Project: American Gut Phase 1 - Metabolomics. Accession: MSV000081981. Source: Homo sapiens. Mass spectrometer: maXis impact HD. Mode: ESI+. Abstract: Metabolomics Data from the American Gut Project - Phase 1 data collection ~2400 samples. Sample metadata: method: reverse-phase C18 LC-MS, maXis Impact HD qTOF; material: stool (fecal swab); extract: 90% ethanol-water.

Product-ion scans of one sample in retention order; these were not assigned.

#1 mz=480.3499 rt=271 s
- + (≤ 10 %): 471.284; 464.240; 441.311; 427.304; 415.106; 398.223; 364.245; 343.658; 307.167; 307.136; 296.114; 251.075; 247.137; 232.760; 211.105; 187.138; 166.973; 153.047; 152.066; 147.120; 117.089
- ++ (10–30 %): 475.859; 364.707; 306.938; 175.140; 89.058
- +++ (> 30 %): 480.345; 478.335

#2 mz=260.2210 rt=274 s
- + (≤ 10 %): 243.212; 218.103; 143.080; 121.103; 116.068; 86.063; 83.081
- ++ (10–30 %): 260.221; 230.154; 199.186; 191.059
- +++ (> 30 %): 218.213; 198.185

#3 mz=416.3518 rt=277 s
- + (≤ 10 %): 414.246; 413.145; 399.350; 399.299; 399.240; 398.338; 365.163; 361.126; 359.837; 336.050; 299.253; 297.137; 290.160; 274.236; 261.938; 258.203; 203.788; 203.162; 199.149; 163.112; 162.137; 161.059; 159.118; 121.100; 109.101
- ++ (10–30 %): 255.210; 161.132
- +++ (> 30 %): 416.354

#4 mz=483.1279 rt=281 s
- + (≤ 10 %): 410.303; 396.740; 173.135; 164.116
- ++ (10–30 %): 481.266; 481.202; 480.258; 455.780; 435.201; 428.309; 411.293; 388.741; 379.805; 322.101; 301.137; 252.177; 246.191; 219.179; 215.086; 213.158; 186.133; 171.139; 161.131; 151.080; 131.089
- +++ (> 30 %): 483.124; 481.348; 480.345

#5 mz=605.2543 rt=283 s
- + (≤ 10 %): 603.397; 595.143; 573.952; 538.801; 482.162; 479.160; 425.346; 361.192; 331.102; 331.063; 270.081; 259.214; 250.909; 232.143; 216.103; 211.113; 174.096; 161.081; 145.029; 140.075
- ++ (10–30 %): 527.267; 481.174; 220.098; 202.081; 133.087
- +++ (> 30 %): 605.249; 480.168; 330.096

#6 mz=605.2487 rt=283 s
- + (≤ 10 %): 551.309; 528.308; 524.818; 511.042; 498.191; 451.305; 429.256; 393.244; 390.687; 376.907; 370.202; 312.085; 308.123; 276.148; 249.163; 185.128; 133.088; 111.077; 107.085
- ++ (10–30 %): 481.164; 443.356; 189.164; 187.020; 177.105; 126.099
- +++ (> 30 %): 605.250; 480.162; 330.097

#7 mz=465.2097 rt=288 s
- + (≤ 10 %): 463.322; 463.220; 447.770; 439.196; 413.295; 368.197; 325.189; 318.094; 297.182; 293.230; 285.153; 223.178; 213.165; 203.140; 188.111; 185.070; 163.167; 161.133; 149.094; 147.116; 140.065; 137.096; 133.062; 119.083; 115.075
- ++ (10–30 %): 448.311; 405.192
- +++ (> 30 %): 465.211

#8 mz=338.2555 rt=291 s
- + (≤ 10 %): 336.243; 301.155; 171.101; 126.026; 123.119; 115.063; 89.059; 81.070
- ++ (10–30 %): 321.226; 172.141
- +++ (> 30 %): 171.138

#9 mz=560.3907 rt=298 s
- + (≤ 10 %): 542.366; 177.112; 133.086; 89.059
- ++ (10–30 %): 541.359; 172.142
- +++ (> 30 %): 558.385; 171.138

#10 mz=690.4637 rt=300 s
- + (≤ 10 %): 674.446; 673.434; 551.297; 391.286; 373.275; 355.264; 177.112; 133.086; 127.114; 89.058
- ++ (10–30 %): 172.141
- +++ (> 30 %): 690.466; 171.138

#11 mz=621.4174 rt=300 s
- + (≤ 10 %): 619.348; 541.007; 415.978; 352.944; 351.960; 329.961; 290.929; 285.950; 274.929; 267.940; 254.924; 247.932; 243.941; 185.949
- ++ (10–30 %): 558.019; 477.988; 475.990; 455.986; 413.977; 393.969; 331.954; 289.943; 287.946; 269.936; 246.922; 245.936
- +++ (> 30 %): 621.420; 540.007

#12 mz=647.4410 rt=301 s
- + (≤ 10 %): 630.410; 507.282; 335.220; 177.114; 172.140; 134.091; 133.085; 89.060
- ++ (10–30 %): 647.440; 629.411
- +++ (> 30 %): 171.138

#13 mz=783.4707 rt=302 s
- + (≤ 10 %): 781.530; 781.307; 780.527; 779.511; 762.477; 639.353; 596.309; 551.936; 409.187; 389.269; 385.145; 375.291; 371.252; 358.281; 357.277; 355.265; 339.271; 324.320; 297.191; 269.111; 243.185; 177.111; 173.143; 172.145; 172.124; 171.137; 89.060
- +++ (> 30 %): 783.474

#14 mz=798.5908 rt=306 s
- + (≤ 10 %): 775.398; 771.231; 766.357; 657.377; 414.265; 412.251; 409.313; 409.223; 407.293; 406.293; 390.279; 389.262; 376.210; 374.279; 372.259; 371.258; 337.253; 310.267; 281.248; 211.143
- ++ (10–30 %): 411.250; 408.314; 392.290; 373.275; 355.262; 309.257
- +++ (> 30 %): 413.268; 391.284

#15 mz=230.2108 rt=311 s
- + (≤ 10 %): 213.214; 206.064; 204.227; 203.219; 186.099; 184.202; 183.112
- ++ (10–30 %): 212.202
- +++ (> 30 %): 230.212; 202.217

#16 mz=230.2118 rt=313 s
- + (≤ 10 %): 213.205; 203.135; 202.157; 200.867; 193.104; 175.130; 158.096; 157.122; 156.174; 97.102; 95.085; 95.011
- ++ (10–30 %): 203.221; 184.207
- +++ (> 30 %): 230.212; 212.202; 202.217

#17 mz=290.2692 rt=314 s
- + (≤ 10 %): 288.306; 288.258; 288.242; 272.257; 271.202; 253.199; 245.183; 243.246; 231.176; 228.232; 215.149; 212.093; 158.105; 148.116; 147.115; 141.003; 122.080; 87.062; 84.082
- +++ (> 30 %): 290.271; 242.249

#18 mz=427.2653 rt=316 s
- + (≤ 10 %): 425.269; 425.205; 415.024; 411.267; 409.253; 408.247; 405.157; 388.176; 382.357; 366.211; 307.270; 255.241; 254.246; 247.088; 219.075; 216.071; 198.051; 183.107; 166.078; 161.137; 155.012; 121.099; 101.062; 89.055; 84.083
- ++ (10–30 %): 365.209; 286.245
- +++ (> 30 %): 285.243

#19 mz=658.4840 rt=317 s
- + (≤ 10 %): 656.325; 655.370; 655.312; 599.436; 483.353; 363.186; 358.151; 357.144; 343.130; 343.091; 340.218; 330.210; 316.234; 245.060; 234.177; 193.136; 185.150; 179.131; 176.134; 174.128; 172.809; 131.093; 118.096; 99.081
- ++ (10–30 %): 291.213
- +++ (> 30 %): 233.174; 175.133; 117.090

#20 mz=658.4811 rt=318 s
- + (≤ 10 %): 658.478; 649.915; 633.369; 601.391; 540.281; 535.241; 367.685; 359.258; 335.123; 280.081; 233.145; 157.108; 111.045; 95.080
- ++ (10–30 %): 656.317; 655.295; 595.308; 484.360; 349.257; 291.208; 269.205; 233.170; 157.128; 118.094; 115.077; 99.079
- +++ (> 30 %): 175.132; 117.091

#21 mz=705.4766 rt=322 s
- + (≤ 10 %): 339.270; 321.259; 277.212; 275.203; 249.186; 247.169; 217.196; 215.179; 203.184; 196.144; 195.136; 187.147; 175.148; 161.135
- ++ (10–30 %): 375.289; 358.282
- +++ (> 30 %): 357.279

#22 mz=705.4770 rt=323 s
- + (≤ 10 %): 376.293; 375.287; 355.264; 340.270; 339.269; 275.199; 247.171; 243.207; 221.152; 215.180; 201.163; 195.139; 181.124; 177.163; 175.149; 163.152; 161.132; 149.131; 147.116; 135.115; 133.102
- ++ (10–30 %): 373.276
- +++ (> 30 %): 358.282; 357.279

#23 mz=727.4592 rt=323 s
- + (≤ 10 %): 725.397; 725.339; 724.331; 672.439; 667.283; 665.316; 664.292; 607.267; 456.348; 434.302; 414.271; 411.330; 390.402; 371.227; 358.275; 357.273; 337.102; 336.215; 323.271; 229.154; 175.152; 149.058; 135.124
- ++ (10–30 %): 433.297; 413.263; 335.220
- +++ (> 30 %): 416.285; 415.284

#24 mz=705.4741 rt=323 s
- + (≤ 10 %): 376.277; 374.277; 359.280; 339.267; 338.257; 319.242; 275.203; 247.167; 243.212; 227.179; 227.144; 225.163; 221.154; 175.150; 173.133; 171.121; 161.131; 147.120; 135.118; 133.104; 121.103
- ++ (10–30 %): 375.285; 358.281; 356.265; 337.254
- +++ (> 30 %): 373.273; 357.279; 355.261

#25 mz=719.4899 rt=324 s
- + (≤ 10 %): 408.304; 376.296; 374.278; 359.300; 339.270; 338.256; 319.246; 262.194; 261.182; 247.170; 243.214; 243.174; 215.182; 195.136; 185.135; 168.104; 161.133; 149.133; 147.120; 135.118; 119.087
- ++ (10–30 %): 375.287; 358.281; 356.265; 337.255
- +++ (> 30 %): 373.272; 357.279; 355.262

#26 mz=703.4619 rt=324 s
- + (≤ 10 %): 701.343; 413.270; 375.282; 371.166; 358.281; 357.148; 345.204; 339.261; 338.256; 319.241; 285.217; 281.191; 227.152; 225.168; 223.156; 217.163; 215.184; 209.134; 185.136; 177.113; 133.102; 121.098
- ++ (10–30 %): 374.281; 356.265
- +++ (> 30 %): 373.275; 357.277; 355.262; 337.253

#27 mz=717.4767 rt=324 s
- + (≤ 10 %): 714.331; 408.311; 375.284; 358.284; 338.253; 279.214; 261.183; 255.172; 247.170; 244.179; 242.159; 221.152; 215.181; 211.150; 203.177; 201.165; 195.140; 161.133; 145.102; 135.116; 133.101; 119.087
- ++ (10–30 %): 356.269
- +++ (> 30 %): 374.280; 373.276; 357.279; 355.263; 337.252

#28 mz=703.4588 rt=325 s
- + (≤ 10 %): 371.162; 359.158; 357.145; 338.260; 321.247; 319.235; 255.173; 247.172; 243.171; 225.128; 221.137; 213.162; 195.142; 175.147; 169.102; 160.129; 159.122; 147.119; 133.101; 129.070
- ++ (10–30 %): 374.278; 358.283; 357.273; 356.272; 225.161
- +++ (> 30 %): 373.275; 355.260; 337.252

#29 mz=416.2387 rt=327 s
- + (≤ 10 %): 416.242; 414.258; 397.309; 379.275; 323.249; 295.192; 278.036; 235.172; 207.923; 174.133; 161.131; 160.119; 151.077; 134.108; 133.102; 122.105; 120.088; 117.069; 111.116; 106.070; 105.068; 103.048; 95.086; 83.087; 81.067
- ++ (10–30 %): 176.152; 119.085
- +++ (> 30 %): 175.148

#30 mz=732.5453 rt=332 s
- ++ (10–30 %): 730.443; 715.522; 697.548; 609.331; 568.818; 537.255; 521.293; 463.088; 419.184; 405.172; 399.323; 394.171; 371.211; 357.215; 326.209; 297.183; 248.158; 247.135; 234.175; 232.980; 192.066; 147.117; 145.100; 131.069; 95.089
- +++ (> 30 %): 732.553; 175.137; 117.091

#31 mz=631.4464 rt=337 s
- + (≤ 10 %): 614.424; 177.112; 133.086; 89.059
- ++ (10–30 %): 631.445; 613.414; 200.173
- +++ (> 30 %): 199.170

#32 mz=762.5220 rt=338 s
- + (≤ 10 %): 746.502; 745.501; 133.086; 89.058
- ++ (10–30 %): 200.173
- +++ (> 30 %): 762.523; 199.169

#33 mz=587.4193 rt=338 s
- + (≤ 10 %): 570.393; 177.113; 133.085; 89.060
- ++ (10–30 %): 587.418; 569.392; 200.172
- +++ (> 30 %): 199.169

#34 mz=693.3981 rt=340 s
- + (≤ 10 %): 656.399; 635.392; 635.363; 629.995; 570.343; 513.304; 474.802; 435.232; 389.695; 374.184; 371.203; 371.149; 367.207; 352.957; 349.187; 309.276; 282.911; 272.212; 192.091; 168.110; 164.101; 133.083; 132.074; 102.068; 90.064
- ++ (10–30 %): 691.464; 252.161
- +++ (> 30 %): 693.404

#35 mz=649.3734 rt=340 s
- + (≤ 10 %): 647.312; 646.354; 646.308; 581.278; 573.681; 416.240; 412.324; 390.276; 298.167; 288.204; 227.205; 210.121; 171.117; 153.092; 127.036; 116.055; 102.069; 97.024; 91.041; 79.050
- ++ (10–30 %): 591.374; 345.211; 287.197; 177.111; 155.102; 133.082; 89.060
- +++ (> 30 %): 649.376

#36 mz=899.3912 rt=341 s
- + (≤ 10 %): 896.436; 895.490; 881.513; 839.405; 839.356; 821.609; 820.588; 719.321; 659.302; 599.283; 598.785; 571.371; 555.209; 536.255; 337.215; 237.128; 205.110; 199.138; 107.977; 101.058; 89.061; 87.050
- ++ (10–30 %): 897.043; 837.389; 338.220; 133.100
- +++ (> 30 %): 899.391; 897.413

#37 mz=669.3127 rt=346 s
- + (≤ 10 %): 666.447; 610.288; 609.349; 547.289; 508.279; 489.249; 443.186; 429.222; 369.213; 359.222; 341.219; 313.233; 309.188; 252.172; 228.185; 227.180; 210.118; 157.110; 145.101; 133.084; 129.069; 95.088; 89.058
- ++ (10–30 %): 667.332; 609.287; 607.304; 549.268
- +++ (> 30 %): 669.308

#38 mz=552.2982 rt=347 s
- ++ (10–30 %): 549.341; 496.263; 495.261; 474.271; 435.245; 417.222; 316.271; 255.209; 254.143; 250.809; 201.105; 179.112; 159.113; 149.026; 144.068; 99.087; 75.030
- +++ (> 30 %): 552.298; 473.344; 472.337; 454.340; 433.244; 412.326; 357.193; 177.127; 165.093; 133.084; 85.101

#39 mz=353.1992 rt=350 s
- + (≤ 10 %): 351.243; 335.693; 317.212; 293.177; 291.216; 273.189; 238.120; 185.133; 169.051; 161.131; 159.118; 152.115; 151.098; 147.111; 145.096; 141.166; 141.127; 133.079; 99.109; 99.081; 96.079; 85.099
- ++ (10–30 %): 335.284; 235.207; 95.081; 89.061
- +++ (> 30 %): 353.195; 195.123

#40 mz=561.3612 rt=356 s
- + (≤ 10 %): 559.293; 552.837; 528.781; 495.177; 467.276; 463.262; 356.025; 318.179; 311.189; 307.261; 245.188; 228.984; 209.091; 205.120; 188.097; 187.100; 165.087; 161.139; 147.081; 134.086; 125.134; 119.087; 115.052; 103.037
- ++ (10–30 %): 558.359; 155.098; 89.056
- +++ (> 30 %): 561.363

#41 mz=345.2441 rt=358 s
- + (≤ 10 %): 335.731; 329.836; 328.276; 327.196; 326.229; 318.235; 305.252; 287.232; 263.205; 241.246; 219.138; 205.201; 183.117; 174.092; 161.062; 159.081; 152.044; 151.042; 147.082; 141.072; 132.082; 128.105; 111.114; 97.867; 81.070
- ++ (10–30 %): 150.063; 133.066
- +++ (> 30 %): 345.241

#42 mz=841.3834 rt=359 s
- + (≤ 10 %): 838.380; 838.007; 837.574; 837.433; 782.363; 780.370; 779.380; 661.329; 601.293; 541.278; 539.297; 481.262; 479.283; 399.256; 340.236; 339.226; 280.214; 197.132; 169.102; 167.085; 133.099; 133.088; 119.086
- ++ (10–30 %): 839.413; 781.359; 721.334; 279.210
- +++ (> 30 %): 841.386

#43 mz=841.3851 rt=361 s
- + (≤ 10 %): 838.005; 780.381; 779.398; 721.341; 661.318; 601.304; 541.271; 540.305; 539.304; 539.264; 482.260; 479.275; 421.247; 399.259; 340.237; 339.229; 280.215; 209.133; 183.119; 172.119; 169.101; 167.086; 89.060
- ++ (10–30 %): 839.414; 782.363; 781.370; 279.212
- +++ (> 30 %): 841.386

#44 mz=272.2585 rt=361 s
- + (≤ 10 %): 255.241; 236.287; 235.219; 230.185; 215.177; 213.246; 173.134; 163.148; 149.129; 147.114; 145.101; 135.116; 133.098; 127.113; 123.116; 121.104; 109.101; 107.084; 97.027; 95.071; 87.043; 86.102; 78.879
- ++ (10–30 %): 254.249; 231.251; 212.237
- +++ (> 30 %): 272.259; 230.248

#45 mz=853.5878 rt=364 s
- + (≤ 10 %): 851.845; 851.548; 851.433; 850.998; 850.627; 850.548; 850.009; 849.623; 849.486; 789.436; 673.312; 615.359; 487.272; 463.248; 408.204; 294.188; 291.227; 221.141; 219.124; 199.095; 177.111; 133.092; 131.086; 117.091; 117.070; 113.063; 90.065
- +++ (> 30 %): 853.588

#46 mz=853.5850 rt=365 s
- + (≤ 10 %): 851.673; 851.500; 850.629; 850.515; 849.642; 849.561; 844.995; 795.390; 793.369; 744.926; 681.585; 615.906; 615.339; 560.080; 555.293; 395.192; 375.238; 307.250; 295.258; 219.122; 196.087; 173.132; 133.087; 127.076; 121.065; 117.087; 89.058
- +++ (> 30 %): 853.588

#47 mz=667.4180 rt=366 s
- ++ (10–30 %): 661.730; 660.414; 660.077; 659.752; 451.237; 407.209; 377.235; 353.220; 333.215; 311.201; 247.209; 235.129; 188.102; 175.095; 166.091; 124.081; 121.063; 117.088; 87.042; 85.099; 80.053
- +++ (> 30 %): 667.410; 665.761; 665.421; 291.230; 177.113; 133.086; 89.058

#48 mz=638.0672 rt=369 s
- ++ (10–30 %): 636.073; 632.383; 632.049; 630.731; 495.258; 451.229; 407.203; 291.233; 247.206; 243.151; 232.130; 210.117; 188.103; 166.090; 165.090; 155.101; 146.095; 144.077; 121.063; 87.044; 85.101; 80.053
- +++ (> 30 %): 638.059; 636.406; 221.138; 177.113; 133.086; 89.058

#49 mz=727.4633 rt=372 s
- + (≤ 10 %): 725.962; 359.278; 309.191; 291.232; 265.165; 247.206; 243.152; 221.138; 199.125; 175.095; 165.091; 155.099; 131.069; 127.147; 121.064; 102.067; 87.043; 85.100
- ++ (10–30 %): 725.460; 724.958; 228.204; 177.112; 133.086; 89.059
- +++ (> 30 %): 227.201

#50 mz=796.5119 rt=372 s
- + (≤ 10 %): 794.982; 794.479; 792.555; 595.330; 291.234; 228.205; 227.201; 221.141; 177.112; 133.086; 89.059
- ++ (10–30 %): 793.977; 793.477
- +++ (> 30 %): 796.512

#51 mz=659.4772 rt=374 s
- + (≤ 10 %): 642.452; 221.139; 177.112; 133.086; 89.059
- ++ (10–30 %): 659.478; 641.447; 228.204
- +++ (> 30 %): 227.200
